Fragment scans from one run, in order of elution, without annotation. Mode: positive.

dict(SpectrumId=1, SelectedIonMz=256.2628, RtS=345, peak_mz=[95.083, 101.063, 111.046, 115.071, 124.085, 135.116, 140.114, 142.140, 153.083, 162.135, 179.109, 183.172, 203.181, 219.141, 237.182, 238.248, 239.297, 256.262], ab=[72, 52, 42, 43, 44, 47, 44, 44, 46, 46, 49, 62, 62, 44, 54, 51, 49, 999])

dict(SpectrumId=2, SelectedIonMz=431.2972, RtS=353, peak_mz=[99.079, 133.065, 144.064, 217.180, 231.146, 234.131, 262.198, 262.246, 268.155, 294.276, 330.256, 331.211, 335.185, 339.234, 413.304, 428.167, 429.315, 431.297], ab=[33, 65, 36, 43, 43, 43, 43, 39, 38, 151, 49, 44, 35, 40, 43, 47, 68, 999])

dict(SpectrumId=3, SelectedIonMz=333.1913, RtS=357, peak_mz=[85.100, 99.118, 129.017, 144.112, 145.104, 147.123, 149.099, 151.093, 157.048, 158.050, 175.085, 177.109, 185.080, 186.086, 195.128, 231.120, 247.123, 284.292], ab=[182, 251, 672, 170, 191, 277, 172, 263, 677, 256, 186, 225, 999, 232, 163, 569, 172, 282])

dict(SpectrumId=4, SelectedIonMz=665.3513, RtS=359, peak_mz=[111.042, 129.054, 145.083, 171.105, 173.098, 175.002, 184.072, 193.013, 197.119, 207.143, 215.127, 258.280, 261.074, 262.075, 301.197, 301.203, 475.193, 665.354], ab=[126, 117, 98, 85, 99, 162, 103, 174, 83, 100, 157, 113, 633, 140, 133, 96, 98, 999])

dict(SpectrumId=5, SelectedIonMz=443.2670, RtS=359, peak_mz=[89.058, 95.086, 133.085, 177.109, 195.123, 299.233, 338.304, 340.324, 363.310, 364.312, 365.316, 423.296, 424.345, 425.297, 425.346, 427.358, 441.287, 441.336], ab=[70, 23, 109, 37, 118, 23, 38, 23, 999, 237, 40, 29, 23, 27, 30, 31, 36, 27])

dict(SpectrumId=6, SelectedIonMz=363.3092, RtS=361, peak_mz=[89.057, 91.073, 109.102, 131.084, 133.087, 177.114, 190.117, 195.122, 196.124, 209.114, 209.154, 247.167, 258.250, 328.265, 345.230, 345.278, 346.269, 363.307], ab=[404, 274, 209, 290, 491, 331, 198, 299, 282, 263, 244, 255, 269, 228, 239, 239, 231, 999])

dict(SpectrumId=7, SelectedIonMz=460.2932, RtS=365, peak_mz=[105.072, 119.087, 125.132, 133.085, 167.109, 177.082, 177.109, 195.122, 319.282, 363.308, 364.313, 364.382, 365.306, 380.344, 385.294, 441.332, 442.334, 443.309], ab=[136, 180, 121, 146, 188, 151, 204, 278, 168, 999, 260, 123, 186, 155, 142, 148, 133, 127])

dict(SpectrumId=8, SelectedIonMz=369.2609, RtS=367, peak_mz=[159.012, 171.011, 185.028, 251.047, 268.259, 277.215, 282.280, 327.077, 327.197, 328.078, 328.202, 333.275, 345.209, 346.209, 351.254, 351.294, 352.220, 352.251], ab=[259, 139, 147, 148, 154, 192, 184, 679, 999, 144, 336, 140, 866, 274, 242, 219, 158, 154])

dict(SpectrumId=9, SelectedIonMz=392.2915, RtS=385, peak_mz=[76.075, 103.040, 133.087, 143.085, 155.146, 163.152, 217.165, 245.210, 312.267, 320.289, 338.303, 339.311, 356.315, 372.252, 374.276, 377.266, 390.308, 392.295], ab=[449, 286, 316, 286, 260, 290, 327, 279, 260, 386, 687, 438, 787, 260, 323, 416, 312, 999])

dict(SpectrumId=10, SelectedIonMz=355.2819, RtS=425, peak_mz=[91.057, 101.040, 111.115, 121.100, 137.132, 145.097, 157.084, 159.117, 171.114, 242.250, 257.235, 293.208, 319.261, 331.306, 335.293, 337.281, 343.676, 355.283], ab=[43, 48, 42, 57, 40, 57, 40, 43, 45, 39, 41, 45, 76, 56, 45, 114, 40, 999])

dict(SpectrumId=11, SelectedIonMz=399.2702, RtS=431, peak_mz=[95.085, 97.100, 109.100, 118.050, 135.114, 173.132, 189.162, 199.071, 199.117, 315.168, 327.085, 327.326, 371.233, 379.327, 381.275, 383.375, 397.292, 399.270], ab=[34, 58, 48, 38, 47, 36, 44, 43, 30, 33, 30, 41, 36, 34, 45, 41, 35, 999])

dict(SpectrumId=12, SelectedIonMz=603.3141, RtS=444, peak_mz=[117.087, 133.085, 147.116, 183.100, 183.137, 210.130, 227.124, 263.106, 285.270, 328.202, 329.301, 396.229, 483.363, 523.357, 523.421, 524.419, 601.422, 603.314], ab=[29, 70, 28, 31, 29, 33, 31, 28, 27, 28, 34, 27, 132, 31, 184, 52, 122, 999])

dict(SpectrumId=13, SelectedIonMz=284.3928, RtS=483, peak_mz=[93.102, 95.116, 97.097, 97.134, 109.139, 121.143, 125.139, 139.161, 143.155, 149.184, 150.190, 153.180, 157.179, 163.204, 167.201, 177.223, 185.216, 227.275], ab=[307, 386, 338, 763, 307, 993, 463, 315, 386, 999, 491, 474, 343, 607, 517, 434, 312, 508])

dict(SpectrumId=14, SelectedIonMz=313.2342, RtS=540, peak_mz=[95.085, 118.959, 141.085, 171.095, 189.011, 209.111, 212.170, 213.025, 246.171, 255.160, 255.201, 272.128, 281.052, 294.218, 297.213, 311.186, 311.214, 313.234], ab=[48, 39, 33, 28, 43, 31, 36, 42, 30, 32, 48, 29, 41, 36, 32, 34, 50, 999])

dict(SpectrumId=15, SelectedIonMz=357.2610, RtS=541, peak_mz=[89.057, 107.068, 141.083, 154.123, 157.096, 169.091, 217.195, 259.046, 284.113, 285.304, 296.288, 299.108, 305.103, 355.136, 355.232, 355.278, 355.375, 357.261], ab=[22, 65, 22, 27, 29, 28, 25, 39, 24, 55, 29, 22, 44, 24, 29, 242, 79, 999])

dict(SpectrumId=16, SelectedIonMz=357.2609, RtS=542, peak_mz=[107.072, 111.079, 118.095, 179.071, 187.087, 189.167, 221.148, 246.183, 257.101, 257.251, 305.176, 311.175, 318.123, 339.216, 355.164, 355.279, 355.375, 357.262], ab=[24, 22, 27, 24, 24, 25, 21, 30, 28, 25, 22, 23, 41, 23, 27, 225, 45, 999])

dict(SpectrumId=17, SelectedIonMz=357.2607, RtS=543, peak_mz=[81.067, 109.100, 121.109, 127.144, 175.008, 178.104, 263.165, 285.291, 293.213, 329.073, 341.225, 341.269, 350.777, 355.168, 355.279, 355.340, 355.372, 357.261], ab=[31, 33, 27, 24, 36, 38, 31, 27, 24, 26, 24, 41, 27, 34, 152, 35, 28, 999])

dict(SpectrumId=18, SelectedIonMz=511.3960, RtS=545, peak_mz=[109.100, 111.080, 193.120, 239.159, 254.294, 267.160, 283.188, 293.230, 385.207, 441.287, 471.485, 492.428, 508.546, 509.368, 509.419, 509.576, 509.836, 511.395], ab=[35, 62, 39, 35, 35, 52, 56, 38, 35, 36, 37, 74, 114, 42, 203, 69, 41, 999])

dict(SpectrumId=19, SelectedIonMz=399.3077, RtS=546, peak_mz=[109.098, 112.121, 123.112, 125.079, 125.137, 127.114, 135.114, 145.123, 147.117, 161.134, 199.066, 209.120, 254.107, 296.357, 379.357, 397.297, 397.377, 399.309], ab=[45, 43, 42, 42, 52, 42, 43, 79, 50, 48, 58, 44, 44, 46, 42, 46, 93, 999])

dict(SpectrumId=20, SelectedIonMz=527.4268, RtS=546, peak_mz=[95.089, 101.055, 119.080, 121.100, 159.121, 203.095, 209.160, 213.167, 285.163, 297.281, 375.228, 385.375, 427.436, 493.577, 507.490, 521.859, 525.415, 527.430], ab=[56, 46, 41, 40, 42, 52, 40, 46, 44, 41, 40, 44, 42, 40, 40, 53, 82, 999])

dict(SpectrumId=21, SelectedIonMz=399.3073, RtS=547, peak_mz=[85.100, 95.083, 101.098, 109.104, 110.105, 124.092, 135.116, 171.100, 175.145, 239.122, 255.214, 261.259, 267.286, 287.269, 290.296, 381.353, 397.372, 399.306], ab=[58, 57, 67, 58, 57, 65, 105, 52, 51, 56, 52, 50, 62, 59, 61, 96, 66, 999])

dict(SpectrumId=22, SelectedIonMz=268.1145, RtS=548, peak_mz=[87.041, 101.060, 121.085, 137.057, 145.107, 167.129, 172.098, 173.098, 186.112, 194.071, 200.125, 201.125, 214.129, 215.137, 226.103, 249.151, 250.149, 268.118], ab=[159, 203, 153, 203, 275, 191, 389, 153, 757, 138, 153, 159, 162, 159, 185, 188, 200, 999])

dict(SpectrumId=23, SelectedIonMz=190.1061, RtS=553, peak_mz=[87.041, 103.964, 108.093, 110.074, 128.067, 130.085, 131.091, 149.080, 172.090, 174.096, 190.104], ab=[408, 292, 212, 280, 220, 971, 224, 216, 228, 96, 999])

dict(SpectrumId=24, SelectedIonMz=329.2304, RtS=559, peak_mz=[99.089, 127.070, 186.109, 215.120, 221.089, 240.145, 256.079, 267.088, 268.119, 272.060, 274.186, 289.146, 295.157, 297.121, 327.205, 327.252, 327.330, 329.229], ab=[136, 138, 138, 133, 177, 107, 97, 120, 146, 112, 115, 128, 104, 162, 117, 115, 138, 999])

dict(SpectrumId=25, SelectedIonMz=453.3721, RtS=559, peak_mz=[96.088, 100.079, 109.102, 131.086, 137.133, 147.112, 151.149, 173.130, 213.191, 225.109, 228.186, 269.221, 273.199, 394.357, 408.424, 435.383, 436.362, 453.367], ab=[267, 251, 296, 275, 341, 271, 284, 247, 259, 247, 317, 275, 518, 436, 251, 280, 395, 999])

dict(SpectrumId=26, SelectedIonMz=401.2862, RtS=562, peak_mz=[86.097, 129.091, 143.107, 171.134, 193.070, 199.070, 270.115, 333.321, 347.160, 349.769, 356.111, 361.311, 390.210, 399.164, 399.258, 399.308, 399.430, 401.288], ab=[66, 49, 74, 49, 60, 74, 73, 59, 60, 72, 53, 68, 67, 53, 49, 999, 64, 858])

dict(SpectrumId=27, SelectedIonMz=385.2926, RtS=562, peak_mz=[189.009, 201.108, 201.238, 237.049, 241.141, 267.156, 279.152, 323.285, 327.150, 332.226, 342.119, 365.226, 367.288, 369.283, 382.076, 383.273, 383.737, 385.291], ab=[105, 84, 92, 71, 71, 81, 66, 118, 82, 79, 105, 66, 71, 69, 73, 193, 88, 999])

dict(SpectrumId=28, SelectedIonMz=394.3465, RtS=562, peak_mz=[131.090, 133.087, 149.128, 157.099, 170.118, 253.163, 268.181, 296.213, 309.148, 314.167, 322.256, 323.255, 377.325, 378.330, 379.308, 380.233, 392.330, 394.346], ab=[16, 31, 25, 26, 17, 44, 39, 16, 16, 18, 27, 21, 22, 19, 18, 17, 20, 999])

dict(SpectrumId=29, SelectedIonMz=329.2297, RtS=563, peak_mz=[189.126, 190.074, 227.160, 228.063, 229.094, 232.935, 264.114, 270.992, 285.170, 288.966, 301.023, 310.216, 311.186, 313.199, 327.219, 327.246, 329.229], ab=[97, 80, 78, 82, 110, 82, 89, 51, 91, 95, 83, 121, 55, 32, 80, 110, 999])

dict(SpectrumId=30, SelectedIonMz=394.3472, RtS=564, peak_mz=[109.100, 111.115, 121.099, 133.085, 143.012, 147.116, 159.116, 167.086, 173.132, 241.147, 255.218, 268.181, 322.256, 329.056, 377.324, 378.247, 379.304, 394.347], ab=[79, 102, 87, 96, 88, 132, 96, 78, 97, 87, 88, 146, 105, 82, 102, 79, 110, 999])

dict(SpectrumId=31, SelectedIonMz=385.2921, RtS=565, peak_mz=[93.068, 127.077, 149.131, 178.989, 179.092, 198.136, 206.087, 257.111, 285.140, 298.287, 317.096, 324.198, 338.339, 342.126, 367.269, 383.201, 383.318, 385.293], ab=[77, 54, 85, 51, 82, 54, 66, 60, 53, 62, 58, 53, 48, 51, 59, 195, 84, 999])

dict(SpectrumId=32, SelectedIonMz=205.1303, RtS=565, peak_mz=[101.059, 106.087, 144.098, 147.094, 148.072, 150.026, 158.080, 161.119, 162.069, 162.107, 164.116, 165.115, 178.123, 179.119, 186.093, 187.131, 189.075, 205.131], ab=[250, 91, 110, 64, 81, 81, 77, 135, 118, 97, 126, 194, 101, 43, 101, 110, 72, 999])

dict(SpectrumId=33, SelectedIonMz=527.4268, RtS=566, peak_mz=[80.050, 155.105, 174.039, 184.102, 195.106, 252.282, 261.076, 270.278, 273.186, 374.763, 436.423, 492.544, 506.483, 509.404, 511.376, 524.392, 525.406, 527.428], ab=[46, 48, 48, 52, 53, 63, 54, 46, 48, 53, 49, 99, 63, 47, 50, 57, 87, 999])

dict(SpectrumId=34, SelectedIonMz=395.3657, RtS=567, peak_mz=[109.098, 119.083, 123.117, 137.135, 141.158, 145.099, 157.101, 158.998, 159.123, 165.169, 177.166, 195.117, 201.165, 273.261, 283.260, 377.329, 379.113, 395.364], ab=[159, 211, 157, 154, 157, 199, 216, 161, 214, 157, 176, 240, 206, 159, 173, 413, 157, 999])

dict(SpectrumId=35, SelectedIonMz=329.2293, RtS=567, peak_mz=[113.092, 123.079, 125.093, 145.083, 160.126, 165.034, 181.115, 189.118, 191.103, 214.103, 286.902, 289.142, 291.205, 304.118, 327.154, 327.252, 327.366, 329.227], ab=[143, 100, 159, 107, 134, 118, 141, 118, 152, 112, 123, 178, 139, 162, 125, 228, 109, 999])

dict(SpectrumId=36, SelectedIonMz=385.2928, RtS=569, peak_mz=[110.059, 155.082, 189.159, 229.190, 241.193, 263.178, 296.329, 298.136, 333.245, 349.190, 351.210, 370.258, 382.445, 383.157, 383.199, 383.282, 383.438, 385.291], ab=[85, 94, 55, 54, 59, 51, 72, 51, 59, 68, 59, 93, 59, 63, 118, 76, 79, 999])

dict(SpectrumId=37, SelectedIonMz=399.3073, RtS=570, peak_mz=[99.114, 124.083, 130.997, 131.073, 132.094, 145.099, 160.128, 261.101, 293.158, 296.295, 312.186, 353.198, 354.129, 397.249, 397.291, 397.318, 397.376, 399.307], ab=[26, 28, 34, 29, 29, 26, 27, 25, 24, 22, 27, 29, 23, 24, 40, 26, 22, 999])

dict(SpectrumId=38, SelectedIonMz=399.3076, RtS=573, peak_mz=[123.110, 135.111, 137.132, 159.116, 172.098, 183.210, 199.072, 215.105, 225.091, 238.170, 254.097, 299.166, 346.075, 395.375, 397.219, 397.292, 397.325, 399.308], ab=[53, 37, 39, 40, 48, 44, 47, 46, 48, 35, 38, 61, 37, 35, 34, 73, 55, 999])

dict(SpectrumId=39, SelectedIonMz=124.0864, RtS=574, peak_mz=[83.062, 124.087], ab=[11, 999])

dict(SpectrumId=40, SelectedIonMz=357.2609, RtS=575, peak_mz=[106.063, 198.184, 227.127, 245.162, 260.094, 270.083, 281.116, 297.234, 301.289, 317.216, 321.208, 325.201, 338.327, 353.815, 355.140, 355.174, 355.281, 357.262], ab=[18, 17, 15, 17, 24, 13, 12, 14, 22, 19, 16, 16, 11, 13, 16, 19, 134, 999])

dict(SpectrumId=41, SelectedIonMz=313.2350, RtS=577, peak_mz=[146.081, 175.142, 176.991, 179.111, 182.087, 196.115, 204.148, 245.165, 249.150, 272.132, 293.189, 309.715, 309.949, 311.021, 311.151, 313.236], ab=[13, 22, 33, 25, 40, 31, 15, 23, 27, 18, 25, 16, 10, 13, 23, 999])

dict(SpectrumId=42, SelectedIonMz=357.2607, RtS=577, peak_mz=[107.965, 156.141, 161.094, 173.098, 191.130, 195.134, 206.987, 227.124, 253.132, 254.132, 283.119, 323.325, 338.337, 355.241, 355.279, 355.318, 355.759, 357.262], ab=[19, 24, 17, 22, 18, 29, 22, 18, 20, 20, 29, 21, 22, 21, 165, 19, 17, 999])

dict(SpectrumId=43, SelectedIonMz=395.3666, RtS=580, peak_mz=[93.074, 95.085, 133.102, 143.088, 145.105, 153.103, 159.117, 172.103, 188.155, 195.126, 221.142, 275.273, 297.244, 315.307, 357.204, 377.332, 393.360, 395.365], ab=[170, 178, 449, 183, 183, 181, 175, 189, 170, 200, 181, 219, 205, 189, 181, 287, 164, 999])

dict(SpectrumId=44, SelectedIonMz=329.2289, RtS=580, peak_mz=[80.947, 154.133, 162.999, 165.115, 173.059, 186.117, 231.106, 246.084, 251.169, 275.204, 281.049, 285.140, 307.215, 311.221, 327.216, 327.248, 327.381, 329.229], ab=[83, 81, 108, 99, 83, 107, 65, 92, 45, 78, 69, 81, 121, 87, 101, 146, 80, 999])

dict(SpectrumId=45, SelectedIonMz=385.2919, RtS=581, peak_mz=[109.100, 117.091, 124.085, 165.131, 183.116, 186.109, 205.120, 225.148, 240.178, 261.220, 265.188, 301.147, 338.280, 353.210, 383.202, 383.250, 383.331, 385.293], ab=[77, 83, 78, 74, 74, 88, 69, 88, 65, 85, 74, 91, 71, 69, 83, 68, 197, 999])

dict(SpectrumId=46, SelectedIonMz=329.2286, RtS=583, peak_mz=[109.098, 153.088, 193.159, 202.009, 205.038, 207.098, 225.109, 234.123, 267.153, 287.286, 290.161, 295.202, 311.223, 313.108, 327.212, 327.249, 327.370, 329.228], ab=[116, 87, 94, 42, 78, 71, 96, 145, 89, 74, 65, 113, 89, 60, 73, 85, 82, 999])

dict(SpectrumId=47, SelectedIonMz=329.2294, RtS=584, peak_mz=[107.085, 111.077, 127.106, 151.102, 165.129, 173.130, 209.114, 224.138, 238.978, 247.129, 279.192, 282.821, 295.197, 312.225, 314.238, 327.240, 327.287, 329.229], ab=[73, 62, 40, 102, 102, 55, 58, 82, 49, 55, 100, 62, 44, 39, 58, 81, 57, 999])

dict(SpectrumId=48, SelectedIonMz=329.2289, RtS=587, peak_mz=[97.063, 145.073, 153.127, 157.111, 192.940, 193.167, 195.134, 223.008, 227.106, 235.210, 259.091, 269.133, 273.133, 293.210, 314.132, 327.205, 327.249, 329.227], ab=[174, 132, 158, 97, 129, 116, 113, 124, 198, 142, 142, 148, 182, 132, 137, 177, 129, 999])

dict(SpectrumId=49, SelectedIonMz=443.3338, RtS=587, peak_mz=[157.012, 164.065, 189.165, 202.113, 210.082, 237.150, 252.156, 297.158, 315.278, 385.340, 399.267, 400.221, 402.264, 426.380, 441.184, 441.258, 441.347, 443.333], ab=[94, 91, 69, 101, 92, 94, 60, 63, 97, 63, 107, 73, 79, 109, 61, 64, 137, 999])

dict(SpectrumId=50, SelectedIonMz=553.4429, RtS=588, peak_mz=[81.031, 115.073, 181.160, 205.211, 207.012, 210.116, 214.153, 227.208, 253.252, 282.223, 298.343, 495.363, 550.628, 551.419, 551.463, 551.633, 551.891, 553.443], ab=[73, 110, 80, 86, 75, 80, 75, 81, 112, 100, 127, 80, 628, 252, 151, 435, 90, 999])

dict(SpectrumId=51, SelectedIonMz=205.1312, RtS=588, peak_mz=[95.061, 101.058, 118.082, 130.083, 133.076, 135.070, 135.973, 144.098, 165.110, 177.118, 187.095, 205.130], ab=[210, 312, 277, 419, 112, 339, 263, 201, 232, 232, 205, 999])

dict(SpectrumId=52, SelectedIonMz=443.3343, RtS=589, peak_mz=[149.136, 150.099, 158.095, 159.121, 178.114, 186.077, 212.069, 212.089, 216.940, 254.105, 305.086, 387.767, 399.255, 409.429, 441.187, 441.348, 441.384, 443.333], ab=[102, 100, 116, 97, 97, 83, 93, 92, 107, 95, 97, 80, 85, 83, 100, 92, 137, 999])

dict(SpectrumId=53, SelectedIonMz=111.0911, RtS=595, peak_mz=[108.046, 111.091], ab=[45, 999])

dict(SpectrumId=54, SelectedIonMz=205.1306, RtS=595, peak_mz=[87.044, 88.075, 101.057, 102.057, 108.986, 123.097, 124.083, 129.967, 130.082, 163.098, 164.116, 175.108, 178.117, 178.136, 179.122, 189.099, 189.140, 205.131], ab=[83, 65, 85, 73, 66, 96, 68, 83, 100, 153, 71, 76, 157, 77, 70, 117, 80, 999])

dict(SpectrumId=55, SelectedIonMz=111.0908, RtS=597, peak_mz=[94.062, 100.007, 111.090], ab=[19, 33, 999])

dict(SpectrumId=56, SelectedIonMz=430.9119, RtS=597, peak_mz=[90.975, 95.050, 135.051, 149.136, 158.963, 159.970, 161.038, 165.008, 216.071, 226.951, 265.138, 268.122, 268.151, 297.223, 320.859, 348.198, 429.217, 429.320], ab=[102, 159, 110, 108, 244, 93, 104, 89, 125, 999, 111, 110, 100, 91, 93, 115, 151, 399])

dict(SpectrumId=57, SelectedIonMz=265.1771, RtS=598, peak_mz=[85.098, 87.041, 124.087, 127.117, 139.076, 148.087, 161.131, 165.112, 175.055, 181.085, 193.164, 206.137, 207.121, 207.144, 208.125, 224.084, 231.093, 249.148], ab=[281, 293, 276, 271, 271, 309, 271, 442, 237, 342, 248, 999, 983, 265, 436, 271, 303, 337])

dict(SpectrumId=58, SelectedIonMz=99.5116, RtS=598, peak_mz=[78.998, 82.011, 84.950, 88.003, 89.002, 91.006, 96.008, 97.010, 98.007], ab=[140, 135, 230, 999, 282, 180, 202, 887, 517])

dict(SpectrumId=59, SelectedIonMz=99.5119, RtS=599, peak_mz=[77.998, 78.999, 79.998, 83.995, 84.995, 86.940, 87.003, 88.003, 88.022, 89.002, 90.946, 91.009, 94.010, 94.899, 96.009, 97.009, 98.007], ab=[139, 263, 79, 59, 52, 49, 521, 999, 135, 551, 95, 48, 50, 57, 57, 936, 277])

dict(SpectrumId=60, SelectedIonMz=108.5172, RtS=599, peak_mz=[76.998, 77.999, 86.006, 86.025, 87.004, 88.021, 89.007, 90.943, 95.012, 96.007, 98.013, 98.851, 99.015, 99.943, 99.975, 101.011, 104.020], ab=[112, 158, 406, 99, 511, 96, 100, 83, 139, 183, 999, 70, 123, 84, 45, 104, 163])

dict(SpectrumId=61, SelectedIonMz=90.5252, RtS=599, peak_mz=[78.000, 78.998, 79.017, 83.992, 87.004, 88.004, 88.022, 89.002], ab=[144, 356, 999, 109, 488, 647, 785, 234])

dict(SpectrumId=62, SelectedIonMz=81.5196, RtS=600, peak_mz=[79.018, 79.041, 79.519, 79.996], ab=[999, 18, 203, 22])

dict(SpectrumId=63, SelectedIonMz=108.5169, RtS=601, peak_mz=[76.996, 77.997, 78.996, 81.937, 86.004, 87.004, 88.952, 89.009, 92.935, 95.010, 95.030, 96.009, 97.027, 98.012, 99.012, 100.011, 105.015, 107.017], ab=[92, 142, 112, 80, 264, 999, 75, 121, 79, 190, 82, 389, 106, 478, 92, 86, 80, 89])

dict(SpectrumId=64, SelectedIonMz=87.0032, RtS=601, peak_mz=[79.018, 87.002], ab=[208, 999])

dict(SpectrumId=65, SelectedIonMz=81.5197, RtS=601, peak_mz=[79.017, 79.523], ab=[999, 292])

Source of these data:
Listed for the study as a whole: Homo sapiens, environmental samples
Mass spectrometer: maXis
Preparation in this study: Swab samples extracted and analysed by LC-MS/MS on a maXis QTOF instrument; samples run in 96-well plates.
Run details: material: house floor surface
Study: Amazon skin and environmental samples
Accession: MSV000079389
